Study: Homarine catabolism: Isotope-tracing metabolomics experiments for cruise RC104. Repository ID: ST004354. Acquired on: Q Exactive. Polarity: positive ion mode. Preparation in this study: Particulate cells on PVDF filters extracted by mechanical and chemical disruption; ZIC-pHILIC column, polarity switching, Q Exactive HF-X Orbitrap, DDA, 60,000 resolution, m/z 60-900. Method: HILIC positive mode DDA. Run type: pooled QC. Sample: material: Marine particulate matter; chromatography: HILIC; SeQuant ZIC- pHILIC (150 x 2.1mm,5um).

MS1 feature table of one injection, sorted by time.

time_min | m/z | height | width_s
7.48 | 134.0324 | 1.3e4 | 16
7.48 | 82.5376 | 1.0e4 | 21
7.48 | 142.0542 | 9.6e3 | 37
7.48 | 87.1003 | 8.2e3 | 17
7.50 | 133.0989 | 1.9e4 | 25
7.50 | 168.9459 | 1.3e4 | 67
7.50 | 106.9718 | 1.0e4 | 33
7.50 | 183.1604 | 7.5e3 | 65
7.52 | 88.1126 | 1.8e4 | 26
7.52 | 235.0902 | 1.6e4 | 21
7.52 | 165.0637 | 1.3e4 | 17
7.52 | 234.0561 | 1.1e4 | 28
7.52 | 143.0107 | 7.9e3 | 42
7.55 | 125.0710 | 1.4e4 | 94
7.55 | 195.1223 | 1.3e4 | 14
7.55 | 111.0394 | 1.3e4 | 44
7.55 | 193.1546 | 1.1e4 | 17
7.55 | 86.0799 | 9.8e3 | 78
7.55 | 115.5573 | 8.9e3 | 38
7.57 | 161.9987 | 1.1e4 | 60
7.57 | 340.0284 | 1.0e4 | 30
7.59 | 161.0920 | 3.3e4 | 26
7.59 | 168.0654 | 1.4e4 | 16
7.59 | 158.9860 | 1.2e4 | 35
7.59 | 227.1752 | 1.1e4 | 24
7.59 | 100.0247 | 1.1e4 | 48
7.59 | 176.0860 | 9.7e3 | 18
7.59 | 213.0942 | 9.0e3 | 10
7.59 | 162.9290 | 8.7e3 | 14
7.62 | 124.0040 | 1.4e4 | 17
7.62 | 182.0315 | 9.1e3 | 30
7.62 | 225.0205 | 7.6e3 | 10
7.64 | 153.0738 | 2.6e4 | 15
7.64 | 137.0266 | 1.4e4 | 16
7.66 | 101.0713 | 1.2e4 | 96
7.66 | 195.1228 | 1.1e4 | 5
7.68 | 192.1229 | 2.3e4 | 17
7.68 | 183.0284 | 1.3e4 | 11
7.68 | 109.1015 | 8.9e3 | 80
7.70 | 189.1233 | 3.5e4 | 23
7.70 | 141.1134 | 1.7e4 | 77
7.70 | 221.0232 | 1.4e4 | 23
7.70 | 185.0770 | 1.2e4 | 61
7.70 | 272.1421 | 9.7e3 | 5
7.70 | 198.1124 | 7.9e3 | 76
7.73 | 94.5459 | 5.0e4 | 21
7.73 | 229.1990 | 1.2e4 | 9
7.73 | 270.1479 | 1.1e4 | 22
7.73 | 118.2051 | 1.1e4 | 9
7.73 | 84.0813 | 1.0e4 | 9
7.74 | 151.0352 | 3.7e4 | 60
7.74 | 152.0565 | 3.1e4 | 9
7.74 | 176.1280 | 1.8e4 | 14
7.74 | 112.0952 | 1.3e4 | 36
7.77 | 190.0895 | 3.2e4 | 13
7.77 | 162.0760 | 1.8e4 | 25
7.77 | 177.0545 | 1.7e4 | 17
7.77 | 94.0530 | 1.4e4 | 20
7.77 | 708.5110 | 1.3e4 | 15
7.77 | 213.0945 | 1.1e4 | 13
7.79 | 229.9943 | 2.7e4 | 26
7.79 | 356.1910 | 2.6e4 | 10
7.79 | 313.0000 | 1.9e4 | 23
7.79 | 143.1543 | 1.6e4 | 13
7.81 | 84.0579 | 4.3e4 | 37
7.81 | 329.2795 | 2.5e4 | 20
7.83 | 118.1073 | 3.8e4 | 15
7.83 | 118.0516 | 3.2e4 | 17
7.83 | 118.1763 | 2.8e4 | 16
7.83 | 145.9854 | 2.1e4 | 54
7.83 | 520.3548 | 2.1e4 | 15
7.85 | 118.2053 | 4.8e4 | 14
7.85 | 60.0563 | 1.2e4 | 16
7.87 | 102.0553 | 3.2e4 | 15
7.87 | 88.0955 | 3.0e4 | 216
7.87 | 187.1077 | 2.8e4 | 25
7.87 | 111.0442 | 2.7e4 | 22
7.87 | 80.0501 | 2.4e4 | 10
7.87 | 275.0986 | 2.1e4 | 19
7.87 | 187.1440 | 1.7e4 | 52
7.89 | 130.0499 | 3.6e4 | 27
7.89 | 191.1389 | 2.9e4 | 17
7.89 | 260.1505 | 2.2e4 | 46
7.89 | 165.0638 | 2.0e4 | 23
7.89 | 211.1076 | 1.9e4 | 95
7.89 | 236.1242 | 1.6e4 | 15
7.89 | 107.9670 | 1.4e4 | 17
7.91 | 133.0317 | 4.6e4 | 21
7.91 | 233.0381 | 1.8e4 | 17
7.93 | 118.1051 | 5.0e4 | 11
7.93 | 117.9951 | 4.7e4 | 15
7.93 | 60.0581 | 3.8e4 | 6
7.93 | 166.0498 | 2.7e4 | 62
7.95 | 140.0681 | 5.2e4 | 17
7.95 | 118.1773 | 4.6e4 | 11
7.95 | 137.9838 | 3.0e4 | 85
7.97 | 171.0278 | 2.9e4 | 13
7.97 | 199.0926 | 2.8e4 | 15
7.97 | 118.1440 | 2.6e4 | 26
7.97 | 95.0495 | 2.0e4 | 23
7.97 | 121.0941 | 1.9e4 | 11
7.97 | 213.0937 | 1.7e4 | 14
7.99 | 118.0576 | 2.5e4 | 9
7.99 | 203.1389 | 2.2e4 | 25
7.99 | 90.0667 | 2.0e4 | 14
7.99 | 149.0134 | 1.8e4 | 35
7.99 | 111.0555 | 1.7e4 | 21
7.99 | 243.1531 | 1.1e4 | 14
8.02 | 96.0448 | 2.1e4 | 18
8.02 | 112.0871 | 1.6e4 | 42
8.02 | 203.9555 | 1.2e4 | 32
8.02 | 112.0760 | 1.1e4 | 94
8.04 | 257.1527 | 5.1e4 | 94
8.04 | 119.0604 | 2.2e4 | 16
8.04 | 274.0567 | 2.1e4 | 54
8.04 | 151.1310 | 2.0e4 | 113
8.04 | 89.0714 | 1.3e4 | 28
8.04 | 182.1174 | 1.3e4 | 15
8.04 | 196.0802 | 1.1e4 | 33
8.07 | 179.0539 | 1.5e4 | 7
8.07 | 115.0949 | 1.4e4 | 18
8.07 | 290.0856 | 1.2e4 | 13
8.07 | 520.3545 | 1.1e4 | 58
8.09 | 82.0143 | 4.5e4 | 24
8.09 | 166.1073 | 3.9e4 | 20
8.09 | 141.1134 | 1.4e4 | 21
8.09 | 78.9562 | 1.4e4 | 33
8.09 | 492.3233 | 1.3e4 | 52
8.09 | 95.0860 | 1.1e4 | 32
8.09 | 118.0285 | 8.3e3 | 9
8.11 | 118.4192 | 3.9e4 | 11
8.11 | 164.0566 | 3.5e4 | 22
8.11 | 182.0811 | 1.8e4 | 13
8.11 | 258.1446 | 1.2e4 | 19
8.11 | 315.3003 | 8.0e3 | 24
8.11 | 235.0802 | 7.6e3 | 11
8.14 | 231.1338 | 2.9e4 | 19
8.14 | 291.0696 | 2.9e4 | 18
8.14 | 256.1289 | 2.6e4 | 25
8.14 | 138.0428 | 1.4e4 | 8
8.14 | 172.1330 | 9.5e3 | 14
8.14 | 428.2751 | 8.4e3 | 19
8.14 | 245.1494 | 8.1e3 | 19
8.14 | 112.0620 | 7.8e3 | 15
8.16 | 314.1456 | 4.0e4 | 17
8.16 | 206.0965 | 2.6e4 | 20
8.16 | 116.1072 | 1.3e4 | 89
8.16 | 117.0662 | 1.3e4 | 8
8.16 | 192.0618 | 1.2e4 | 14
8.16 | 143.1542 | 1.1e4 | 77
8.16 | 358.2332 | 9.9e3 | 17
8.16 | 145.0720 | 8.9e3 | 29
8.16 | 123.0553 | 8.3e3 | 14
8.18 | 175.1229 | 1.7e4 | 68
8.18 | 336.3257 | 1.2e4 | 57
8.18 | 126.0775 | 1.1e4 | 108
8.18 | 217.1070 | 1.0e4 | 18
8.18 | 396.3943 | 1.0e4 | 14
8.18 | 100.0509 | 9.2e3 | 19
8.18 | 140.0106 | 8.9e3 | 9
8.21 | 186.9439 | 4.3e4 | 98
8.21 | 318.1118 | 3.1e4 | 50
8.21 | 60.0581 | 1.6e4 | 28
8.21 | 168.0253 | 1.1e4 | 35
8.21 | 244.2632 | 8.2e3 | 57
8.21 | 179.0637 | 7.6e3 | 8
8.23 | 162.1124 | 1.8e4 | 10
8.23 | 65.0267 | 8.1e3 | 53
8.25 | 84.0579 | 2.7e4 | 7
8.28 | 163.0327 | 4.0e4 | 49
8.28 | 267.9762 | 1.5e4 | 18
8.29 | 356.1911 | 1.2e4 | 43
8.29 | 193.1335 | 1.1e4 | 55
8.29 | 188.0917 | 7.6e3 | 10
8.32 | 160.1080 | 3.3e4 | 22
8.32 | 159.0916 | 1.7e4 | 29
8.32 | 95.0495 | 1.4e4 | 26
8.32 | 179.9967 | 7.5e3 | 21
8.34 | 102.1281 | 3.0e4 | 32
8.34 | 219.9892 | 1.6e4 | 32
8.34 | 155.9817 | 1.5e4 | 38
8.34 | 122.9699 | 9.2e3 | 19
8.34 | 199.0059 | 9.1e3 | 26
8.34 | 238.9879 | 9.1e3 | 18
8.34 | 164.9813 | 8.1e3 | 28
8.34 | 82.8654 | 8.0e3 | 19
8.34 | 220.1694 | 7.6e3 | 14
8.37 | 313.0000 | 3.8e4 | 40
8.37 | 275.0907 | 3.4e4 | 41
8.37 | 165.0638 | 1.8e4 | 15
8.37 | 239.0212 | 1.7e4 | 22
8.37 | 269.0102 | 1.2e4 | 32
8.37 | 314.9974 | 1.2e4 | 32
8.37 | 512.2235 | 1.2e4 | 25
8.37 | 270.1479 | 1.1e4 | 31
8.37 | 151.0115 | 8.4e3 | 28
8.37 | 162.9290 | 7.7e3 | 24
8.37 | 206.1209 | 7.5e3 | 11
8.39 | 205.0970 | 3.6e4 | 23
8.39 | 183.0284 | 3.0e4 | 30
